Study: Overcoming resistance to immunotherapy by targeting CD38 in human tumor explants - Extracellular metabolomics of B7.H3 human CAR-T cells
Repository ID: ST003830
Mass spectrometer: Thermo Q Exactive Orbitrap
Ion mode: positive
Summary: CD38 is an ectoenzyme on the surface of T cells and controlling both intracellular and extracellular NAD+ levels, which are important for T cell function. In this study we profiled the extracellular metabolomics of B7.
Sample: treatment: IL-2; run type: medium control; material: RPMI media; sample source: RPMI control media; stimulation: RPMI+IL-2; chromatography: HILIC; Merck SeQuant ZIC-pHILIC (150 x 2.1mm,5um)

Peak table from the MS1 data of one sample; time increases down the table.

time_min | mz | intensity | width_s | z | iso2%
4.04 | 224.103 | 3.1e5 | 10 | - | -
4.04 | 130.061 | 3.1e5 | 15 | - | -
4.04 | 226.119 | 3.0e5 | 22 | - | -
4.04 | 183.077 | 2.9e5 | 23 | - | -
4.04 | 231.135 | 2.9e5 | 24 | - | -
4.04 | 120.056 | 2.9e5 | 8 | - | -
4.04 | 111.067 | 2.9e5 | 12 | - | -
4.04 | 153.102 | 2.9e5 | 7 | - | -
4.06 | 158.081 | 1.0e6 | 35 | - | -
4.06 | 404.122 | 4.5e5 | 31 | - | -
4.06 | 217.082 | 4.1e5 | 19 | - | -
4.06 | 335.079 | 3.6e5 | 15 | - | -
4.08 | 337.112 | 2.3e6 | 34 | - | -
4.08 | 343.113 | 3.2e5 | 20 | - | -
4.10 | 257.113 | 3.2e6 | 17 | 1 | -
4.10 | 190.108 | 2.6e6 | 44 | - | -
4.10 | 338.105 | 1.2e6 | 35 | - | -
4.10 | 74.060 | 1.0e6 | 14 | - | -
4.10 | 274.090 | 5.4e5 | 17 | - | -
4.10 | 140.107 | 5.3e5 | 14 | - | -
4.10 | 269.099 | 4.6e5 | 30 | - | -
4.12 | 257.077 | 3.1e6 | 29 | 1 | -
4.12 | 232.082 | 1.4e6 | 14 | 1 | -
4.12 | 100.076 | 6.9e5 | 30 | - | -
4.12 | 355.051 | 4.1e5 | 13 | - | -
4.12 | 190.071 | 4.0e5 | 20 | - | -
4.12 | 153.058 | 4.0e5 | 13 | - | -
4.12 | 224.092 | 3.2e5 | 27 | - | -
4.12 | 356.081 | 3.1e5 | 16 | - | -
4.14 | 257.128 | 2.5e6 | 38 | - | -
4.14 | 410.138 | 6.4e5 | 36 | - | -
4.14 | 203.082 | 5.4e5 | 32 | - | -
4.14 | 319.114 | 3.6e5 | 22 | - | -
4.16 | 157.097 | 2.0e6 | 21 | 1 | 54
4.16 | 194.081 | 1.1e6 | 23 | - | -
4.16 | 273.123 | 4.6e5 | 42 | - | -
4.16 | 213.139 | 4.1e5 | 31 | - | -
4.18 | 85.076 | 2.3e6 | 5 | - | -
4.18 | 381.155 | 1.5e6 | 70 | - | -
4.18 | 87.055 | 3.6e5 | 35 | - | -
4.20 | 162.076 | 7.1e5 | 35 | - | -
4.22 | 260.077 | 4.7e5 | 32 | - | -
4.22 | 169.069 | 3.6e5 | 14 | - | -
4.22 | 288.123 | 3.2e5 | 17 | - | -
4.22 | 320.097 | 3.0e5 | 23 | - | -
4.23 | 258.108 | 1.8e6 | 17 | - | -
4.23 | 217.104 | 8.4e5 | 16 | - | -
4.23 | 147.088 | 7.9e5 | 14 | - | -
4.23 | 155.093 | 5.3e5 | 6 | - | -
4.25 | 228.087 | 1.2e6 | 35 | - | -
4.25 | 440.149 | 1.2e6 | 35 | - | -
4.25 | 227.103 | 1.1e6 | 36 | - | -
4.25 | 224.013 | 9.9e5 | 22 | - | -
4.25 | 160.097 | 5.7e5 | 28 | - | -
4.25 | 284.060 | 4.2e5 | 25 | - | -
4.25 | 386.147 | 3.4e5 | 12 | - | -
4.25 | 182.081 | 3.4e5 | 34 | - | -
4.25 | 161.056 | 3.4e5 | 13 | - | -
4.27 | 481.212 | 2.3e6 | 36 | 1 | -
4.27 | 222.087 | 1.3e6 | 24 | - | -
4.27 | 302.071 | 1.1e6 | 14 | - | -
4.27 | 490.176 | 9.5e5 | 43 | 1 | -
4.27 | 154.050 | 5.6e5 | 41 | - | -
4.27 | 203.053 | 4.7e5 | 12 | - | -
4.27 | 307.026 | 4.1e5 | 15 | - | -
4.29 | 271.113 | 6.8e5 | 15 | - | -
4.29 | 161.046 | 5.6e5 | 10 | - | -
4.29 | 532.197 | 4.5e5 | 9 | - | -
4.31 | 130.050 | 1.1e6 | 15 | - | -
4.31 | 243.050 | 3.6e5 | 20 | - | -
4.31 | 687.214 | 3.4e5 | 33 | - | -
4.33 | 214.091 | 9.5e5 | 36 | - | -
4.33 | 204.087 | 8.5e5 | 16 | - | -
4.33 | 107.060 | 3.8e5 | 21 | - | -
4.33 | 176.071 | 3.5e5 | 34 | - | -
4.35 | 125.071 | 3.2e6 | 20 | - | -
4.35 | 73.076 | 2.7e6 | 37 | - | -
4.35 | 98.071 | 2.2e6 | 5 | - | -
4.35 | 136.062 | 1.6e6 | 14 | - | -
4.35 | 101.071 | 1.2e6 | 5 | - | -
4.35 | 117.066 | 5.8e5 | 7 | - | -
4.35 | 211.119 | 4.7e5 | 8 | - | -
4.35 | 244.118 | 4.1e5 | 22 | - | -
4.35 | 145.097 | 4.0e5 | 5 | - | -
4.35 | 398.084 | 3.1e5 | 20 | - | -
4.37 | 275.139 | 1.2e6 | 25 | - | -
4.37 | 408.167 | 4.5e5 | 10 | - | -
4.37 | 253.131 | 4.3e5 | 38 | - | -
4.39 | 138.066 | 2.1e6 | 7 | - | -
4.39 | 134.027 | 1.8e6 | 16 | - | -
4.39 | 312.105 | 8.3e5 | 13 | - | -
4.39 | 305.124 | 2.9e5 | 20 | - | -
4.41 | 311.132 | 1.6e6 | 49 | - | -
4.41 | 324.092 | 1.3e6 | 16 | - | -
4.41 | 322.176 | 5.5e5 | 15 | - | -
4.41 | 120.081 | 4.8e5 | 13 | - | -
4.41 | 271.093 | 4.7e5 | 16 | - | -
4.41 | 279.116 | 4.1e5 | 35 | - | -
4.41 | 352.944 | 3.8e5 | 17 | - | -
4.41 | 229.134 | 3.7e5 | 25 | - | -
4.41 | 441.152 | 3.3e5 | 23 | - | -
4.43 | 597.205 | 2.6e6 | 9 | 1 | 9
4.43 | 727.208 | 2.6e6 | 18 | 1 | 16
4.43 | 202.108 | 2.6e6 | 18 | 1 | -
4.43 | 353.139 | 2.5e6 | 21 | - | -
4.43 | 263.121 | 2.2e6 | 63 | - | -
4.43 | 467.196 | 1.4e6 | 15 | - | -
4.43 | 246.114 | 8.5e5 | 20 | - | -
4.43 | 261.108 | 8.2e5 | 18 | - | -
4.43 | 353.146 | 7.6e5 | 15 | - | -
4.43 | 153.066 | 5.5e5 | 39 | - | -
4.43 | 187.072 | 5.4e5 | 13 | - | -
4.43 | 661.236 | 4.9e5 | 10 | 1 | -
4.43 | 353.295 | 4.8e5 | 16 | - | -
4.43 | 139.042 | 4.2e5 | 10 | - | -
4.43 | 323.106 | 3.4e5 | 23 | - | -
4.43 | 367.139 | 3.3e5 | 18 | - | -
4.43 | 221.116 | 3.3e5 | 12 | - | -
4.43 | 394.097 | 3.2e5 | 15 | - | -
4.43 | 112.022 | 3.0e5 | 10 | - | -
4.45 | 146.118 | 1.6e6 | 21 | - | -
4.45 | 184.097 | 1.0e6 | 17 | - | -
4.45 | 267.109 | 4.6e5 | 16 | - | -
4.45 | 157.061 | 4.0e5 | 10 | - | -
4.45 | 484.211 | 3.9e5 | 20 | - | -
4.45 | 148.039 | 3.4e5 | 9 | - | -
4.46 | 210.134 | 1.1e6 | 16 | - | -
4.46 | 166.050 | 6.8e5 | 9 | - | -
4.46 | 309.108 | 4.4e5 | 18 | - | -
4.46 | 352.937 | 3.9e5 | 28 | - | -
4.46 | 359.175 | 3.8e5 | 7 | - | -
4.46 | 323.095 | 3.4e5 | 14 | - | -
4.46 | 353.081 | 3.3e5 | 21 | - | -
4.48 | 550.198 | 1.7e6 | 9 | 1 | -
4.48 | 267.077 | 6.2e5 | 44 | - | -
4.48 | 214.071 | 6.1e5 | 24 | - | -
4.48 | 162.039 | 5.6e5 | 24 | - | -
4.48 | 370.154 | 4.1e5 | 31 | - | -
4.48 | 377.105 | 4.1e5 | 23 | - | -
4.50 | 231.149 | 2.4e6 | 36 | - | -
4.50 | 114.060 | 2.2e6 | 16 | - | -
4.50 | 198.096 | 8.6e5 | 13 | - | -
4.50 | 353.087 | 7.1e5 | 21 | - | -
4.50 | 264.124 | 3.9e5 | 36 | - | -
4.50 | 175.087 | 3.3e5 | 45 | - | -
4.50 | 233.165 | 3.3e5 | 17 | - | -
4.50 | 252.090 | 3.2e5 | 17 | - | -
4.50 | 616.233 | 3.1e5 | 16 | - | -
4.52 | 403.182 | 2.5e6 | 10 | 1 | -
4.52 | 100.112 | 3.9e5 | 14 | - | -
4.54 | 114.033 | 2.1e6 | 5 | - | -
4.54 | 199.085 | 1.4e6 | 45 | - | -
4.54 | 333.177 | 1.1e6 | 18 | - | -
4.54 | 114.077 | 8.1e5 | 15 | - | -
4.56 | 98.071 | 3.2e6 | 5 | - | -
4.56 | 114.061 | 3.0e6 | 16 | - | -
4.56 | 397.081 | 1.5e6 | 61 | - | -
4.56 | 137.082 | 1.4e6 | 7 | - | -
4.56 | 423.189 | 1.3e6 | 21 | - | -
4.56 | 101.071 | 1.2e6 | 9 | - | -
4.56 | 122.071 | 1.2e6 | 8 | - | -
4.56 | 488.158 | 7.2e5 | 13 | - | -
4.56 | 154.098 | 6.8e5 | 9 | - | -
4.56 | 112.112 | 6.4e5 | 93 | - | -
4.56 | 155.093 | 6.4e5 | 17 | - | -
4.56 | 437.149 | 6.3e5 | 7 | - | -
4.56 | 350.121 | 5.7e5 | 18 | - | -
4.56 | 312.150 | 5.1e5 | 15 | - | -
4.56 | 114.083 | 3.8e5 | 9 | - | -
4.56 | 186.160 | 3.7e5 | 129 | - | -
4.56 | 352.198 | 3.1e5 | 18 | - | -
4.58 | 166.073 | 2.5e6 | 16 | 1 | -
4.58 | 123.040 | 4.6e5 | 32 | - | -
4.58 | 289.047 | 2.9e5 | 6 | - | -
4.58 | 261.145 | 2.9e5 | 14 | - | -
4.60 | 156.077 | 8.5e5 | 48 | - | -
4.62 | 86.071 | 2.7e6 | 15 | - | -
4.62 | 228.122 | 1.7e6 | 11 | - | -
4.62 | 139.070 | 4.3e5 | 22 | - | -
4.62 | 102.066 | 3.7e5 | 14 | - | -
4.64 | 114.099 | 3.1e6 | 8 | - | -
4.64 | 114.073 | 2.1e6 | 14 | - | -
4.64 | 249.107 | 5.7e5 | 11 | - | -
4.64 | 441.198 | 5.5e5 | 17 | - | -
4.64 | 158.030 | 4.1e5 | 8 | - | -
4.64 | 220.069 | 3.5e5 | 20 | - | -
4.64 | 146.154 | 3.4e5 | 44 | - | -
4.66 | 402.114 | 8.9e5 | 13 | - | -
4.66 | 129.066 | 8.6e5 | 15 | - | -
4.66 | 388.198 | 3.3e5 | 15 | - | -
4.68 | 420.171 | 1.1e6 | 14 | - | -
4.68 | 114.078 | 9.9e5 | 9 | - | -
4.68 | 114.075 | 9.7e5 | 16 | - | -
4.68 | 438.181 | 7.9e5 | 14 | - | -
4.68 | 242.158 | 6.7e5 | 14 | - | -
4.68 | 128.034 | 5.6e5 | 17 | - | -
4.68 | 392.175 | 4.9e5 | 13 | - | -
4.68 | 152.022 | 3.8e5 | 15 | - | -
4.69 | 339.141 | 2.1e6 | 15 | - | -
4.69 | 292.118 | 3.3e5 | 22 | - | -
4.71 | 278.087 | 2.5e6 | 16 | - | -
4.71 | 114.098 | 2.2e6 | 8 | - | -
4.71 | 215.139 | 1.1e6 | 23 | - | -
4.71 | 469.195 | 9.0e5 | 24 | - | -
4.71 | 170.093 | 8.4e5 | 17 | - | -
4.71 | 96.056 | 4.4e5 | 22 | - | -
4.71 | 172.080 | 3.1e5 | 17 | - | -
4.73 | 226.082 | 2.0e6 | 16 | - | -
4.73 | 131.049 | 1.6e6 | 5 | - | -
4.73 | 237.087 | 9.4e5 | 14 | - | -
4.73 | 407.214 | 4.4e5 | 9 | - | -
4.73 | 437.150 | 3.5e5 | 7 | - | -
4.75 | 166.077 | 3.2e6 | 20 | - | -
4.75 | 241.155 | 2.8e6 | 23 | - | -
4.75 | 114.054 | 9.4e5 | 6 | - | -
4.75 | 221.092 | 4.6e5 | 34 | - | -
4.77 | 353.098 | 1.8e6 | 25 | - | -
4.77 | 112.051 | 1.3e6 | 14 | - | -
4.77 | 706.228 | 1.2e6 | 21 | - | -
4.77 | 88.076 | 1.1e6 | 13 | - | -
4.77 | 166.143 | 9.5e5 | 10 | - | -
4.77 | 352.942 | 6.4e5 | 25 | - | -
4.77 | 222.080 | 4.5e5 | 24 | - | -
4.79 | 120.076 | 2.0e6 | 8 | - | -
4.79 | 212.103 | 5.3e5 | 30 | - | -
4.79 | 377.105 | 5.1e5 | 33 | - | -
4.81 | 325.154 | 3.0e6 | 22 | - | -
4.81 | 166.100 | 1.1e6 | 10 | - | -
4.81 | 120.073 | 9.0e5 | 18 | - | -
4.81 | 314.110 | 4.3e5 | 31 | - | -
4.83 | 166.096 | 2.7e6 | 18 | - | -
4.83 | 250.092 | 2.7e6 | 32 | - | -
4.83 | 454.135 | 2.0e6 | 13 | - | -
4.83 | 120.087 | 2.0e6 | 16 | - | -
4.83 | 597.205 | 1.7e6 | 16 | 1 | -
4.83 | 166.075 | 1.4e6 | 16 | - | -
4.83 | 119.073 | 1.2e6 | 18 | - | -
4.83 | 728.210 | 1.2e6 | 22 | - | -
4.83 | 332.112 | 9.9e5 | 29 | - | -
4.83 | 121.065 | 9.7e5 | 15 | - | -
4.83 | 217.064 | 8.6e5 | 22 | - | -
4.83 | 393.069 | 6.1e5 | 28 | - | -
4.83 | 181.080 | 5.5e5 | 23 | - | -
4.83 | 348.147 | 4.3e5 | 10 | - | -
4.85 | 166.030 | 1.9e6 | 10 | - | -
4.85 | 120.046 | 1.4e6 | 9 | - | -
4.85 | 158.090 | 6.7e5 | 17 | - | -
4.85 | 93.070 | 6.1e5 | 8 | - | -
4.85 | 707.226 | 5.2e5 | 28 | - | -
4.85 | 222.122 | 5.0e5 | 20 | - | -
4.85 | 208.116 | 3.8e5 | 8 | - | -
4.85 | 91.736 | 2.9e5 | 32 | - | -
4.87 | 210.050 | 1.8e6 | 17 | - | -
4.87 | 518.196 | 1.5e6 | 17 | 1 | -
4.87 | 150.063 | 9.5e5 | 13 | - | -
4.87 | 192.102 | 8.2e5 | 26 | - | -
4.87 | 551.200 | 7.0e5 | 14 | - | -
4.87 | 191.090 | 6.1e5 | 11 | - | -
4.87 | 79.054 | 5.9e5 | 20 | - | -
4.87 | 298.114 | 5.2e5 | 16 | - | -
4.87 | 560.206 | 5.1e5 | 18 | - | -
4.87 | 220.069 | 3.9e5 | 23 | - | -
4.89 | 705.225 | 2.9e6 | 23 | - | -
4.89 | 727.208 | 2.7e6 | 20 | - | -
4.89 | 91.054 | 2.0e6 | 21 | - | -
4.89 | 148.076 | 1.0e6 | 16 | - | -
4.89 | 152.108 | 8.3e5 | 14 | - | -
4.89 | 353.152 | 4.7e5 | 9 | - | -
4.91 | 77.038 | 1.4e6 | 16 | - | -
4.91 | 105.070 | 7.3e5 | 18 | - | -
4.91 | 326.158 | 7.1e5 | 18 | - | -
4.91 | 102.046 | 6.3e5 | 17 | - | -
4.91 | 353.294 | 6.0e5 | 23 | - | -
4.91 | 178.118 | 5.6e5 | 13 | - | -
4.91 | 88.278 | 5.0e5 | 48 | - | -
4.91 | 455.138 | 3.7e5 | 18 | - | -
4.92 | 207.113 | 2.5e6 | 21 | - | -
4.92 | 550.198 | 2.0e6 | 21 | - | -
4.92 | 128.053 | 1.9e6 | 55 | - | -
4.92 | 353.146 | 9.6e5 | 23 | - | -
4.92 | 481.176 | 9.4e5 | 58 | - | -
4.92 | 121.086 | 8.5e5 | 20 | - | -
4.92 | 120.095 | 8.1e5 | 11 | - | -
4.92 | 124.085 | 8.1e5 | 15 | - | -
4.92 | 356.125 | 6.5e5 | 28 | - | -
4.92 | 120.090 | 6.2e5 | 18 | - | -
4.92 | 312.125 | 5.6e5 | 24 | - | -
4.92 | 162.039 | 5.2e5 | 24 | - | -
4.92 | 269.137 | 5.0e5 | 17 | - | -
4.92 | 357.119 | 4.5e5 | 17 | - | -
4.92 | 352.936 | 4.4e5 | 16 | - | -
4.92 | 311.160 | 3.8e5 | 24 | - | -
4.94 | 166.028 | 1.3e6 | 10 | - | -
4.94 | 91.053 | 5.6e5 | 25 | - | -
4.94 | 217.140 | 5.3e5 | 10 | - | -
4.96 | 404.218 | 1.2e6 | 25 | - | -
4.96 | 169.084 | 5.2e5 | 17 | - | -
4.98 | 114.037 | 2.4e6 | 26 | - | -
4.98 | 308.116 | 7.7e5 | 51 | - | -
4.98 | 177.102 | 7.4e5 | 33 | - | -
4.98 | 420.202 | 4.5e5 | 11 | - | -
4.98 | 220.043 | 3.3e5 | 16 | - | -
4.98 | 176.071 | 3.3e5 | 23 | - | -
5.00 | 120.077 | 2.4e6 | 7 | - | -
5.00 | 395.127 | 9.0e5 | 17 | - | -
5.00 | 506.207 | 5.4e5 | 23 | - | -
5.00 | 253.131 | 3.9e5 | 14 | - | -
5.02 | 325.121 | 2.8e6 | 41 | - | -
5.02 | 347.083 | 9.6e5 | 28 | - | -
5.02 | 347.137 | 8.2e5 | 21 | - | -
5.02 | 186.076 | 7.7e5 | 23 | - | -
5.02 | 198.078 | 7.2e5 | 8 | - | -
5.02 | 189.070 | 6.4e5 | 28 | - | -
5.02 | 257.129 | 4.7e5 | 23 | - | -
5.02 | 264.124 | 4.1e5 | 20 | - | -
5.02 | 313.176 | 3.0e5 | 8 | - | -
5.04 | 268.133 | 1.5e6 | 24 | - | -
5.04 | 187.108 | 1.4e6 | 14 | - | -
5.04 | 234.149 | 1.0e6 | 26 | - | -
5.04 | 615.230 | 8.1e5 | 24 | 1 | -
5.04 | 146.980 | 6.5e5 | 8 | - | -
5.06 | 158.093 | 2.9e5 | 6 | - | -
5.06 | 367.139 | 2.9e5 | 16 | - | -
5.08 | 162.076 | 3.1e5 | 18 | - | -
5.08 | 184.206 | 3.1e5 | 24 | - | -
5.10 | 173.045 | 2.6e6 | 16 | - | -
5.10 | 347.103 | 5.9e5 | 38 | - | -
5.10 | 326.125 | 5.7e5 | 48 | - | -
5.10 | 309.108 | 4.6e5 | 12 | - | -
5.10 | 279.116 | 3.6e5 | 16 | - | -
5.10 | 143.082 | 3.2e5 | 21 | - | -
5.12 | 73.076 | 3.0e6 | 5 | - | -
5.12 | 112.087 | 2.7e6 | 5 | - | -
5.12 | 124.087 | 2.3e6 | 12 | - | -
5.12 | 155.034 | 1.8e6 | 17 | - | -
5.12 | 98.071 | 1.8e6 | 5 | - | -
5.12 | 137.082 | 1.4e6 | 7 | - | -
5.12 | 110.071 | 1.3e6 | 8 | - | -
5.12 | 140.082 | 1.3e6 | 8 | - | -
5.12 | 101.071 | 1.2e6 | 6 | - | -
5.12 | 122.071 | 1.1e6 | 6 | - | -
5.12 | 152.082 | 1.0e6 | 10 | - | -
5.12 | 136.087 | 9.3e5 | 12 | - | -
5.12 | 320.151 | 9.1e5 | 6 | - | -
5.12 | 154.098 | 8.9e5 | 5 | - | -
5.12 | 151.098 | 8.6e5 | 6 | - | -
5.12 | 222.080 | 8.6e5 | 14 | - | -
5.12 | 189.074 | 8.2e5 | 14 | - | -
5.12 | 214.071 | 7.6e5 | 28 | - | -
5.12 | 125.082 | 7.3e5 | 14 | - | -
5.12 | 127.087 | 7.0e5 | 14 | - | -
5.12 | 204.087 | 6.6e5 | 17 | - | -
5.12 | 179.093 | 6.2e5 | 10 | - | -
5.12 | 181.109 | 5.8e5 | 8 | - | -
5.12 | 207.124 | 5.3e5 | 21 | - | -
5.12 | 128.107 | 5.2e5 | 23 | - | -
5.12 | 113.071 | 5.2e5 | 13 | - | -
5.12 | 163.098 | 5.2e5 | 21 | - | -
5.12 | 123.067 | 4.9e5 | 5 | - | -
5.12 | 138.103 | 4.8e5 | 13 | - | -
5.12 | 176.092 | 4.4e5 | 24 | - | -
5.12 | 168.077 | 3.9e5 | 13 | - | -
5.12 | 159.092 | 3.6e5 | 20 | - | -
5.12 | 218.103 | 3.6e5 | 15 | - | -
5.12 | 193.134 | 3.5e5 | 24 | - | -
5.12 | 216.087 | 3.5e5 | 10 | - | -
5.12 | 111.092 | 3.4e5 | 21 | - | -
5.12 | 142.061 | 3.2e5 | 12 | - | -
5.12 | 115.087 | 3.2e5 | 9 | - | -
5.12 | 85.076 | 3.1e5 | 9 | - | -
5.14 | 214.091 | 1.1e6 | 30 | - | -
5.14 | 200.092 | 1.1e6 | 39 | - | -
5.14 | 398.128 | 7.3e5 | 30 | - | -
5.14 | 189.124 | 7.2e5 | 46 | - | -
5.14 | 160.061 | 4.8e5 | 25 | - | -
5.14 | 123.041 | 4.5e5 | 24 | - | -
5.14 | 400.244 | 3.5e5 | 14 | - | -
5.14 | 173.137 | 3.5e5 | 14 | - | -
5.14 | 157.061 | 3.4e5 | 18 | - | -
5.15 | 120.066 | 2.9e6 | 15 | 1 | -
5.15 | 128.071 | 1.3e6 | 23 | - | -
5.15 | 144.102 | 1.3e6 | 8 | - | -
5.15 | 155.107 | 4.0e5 | 20 | - | -
5.15 | 120.102 | 3.9e5 | 21 | - | -
5.15 | 184.061 | 3.8e5 | 20 | - | -
5.15 | 143.118 | 3.1e5 | 16 | - | -
5.15 | 207.018 | 3.0e5 | 22 | - | -
5.17 | 139.098 | 1.4e6 | 14 | - | -
5.17 | 248.149 | 1.0e6 | 22 | - | -
5.17 | 123.081 | 7.9e5 | 10 | - | -
5.17 | 114.055 | 6.1e5 | 22 | - | -
5.17 | 129.066 | 5.8e5 | 20 | - | -
5.17 | 172.116 | 5.1e5 | 63 | - | -
5.17 | 168.069 | 4.5e5 | 17 | - | -
5.17 | 195.077 | 4.2e5 | 14 | - | -
5.17 | 127.050 | 3.4e5 | 16 | - | -
5.17 | 235.108 | 3.0e5 | 14 | - | -
5.19 | 137.040 | 1.7e6 | 15 | - | -
5.19 | 228.196 | 1.4e6 | 28 | - | -
5.19 | 329.093 | 1.3e6 | 38 | 1 | -
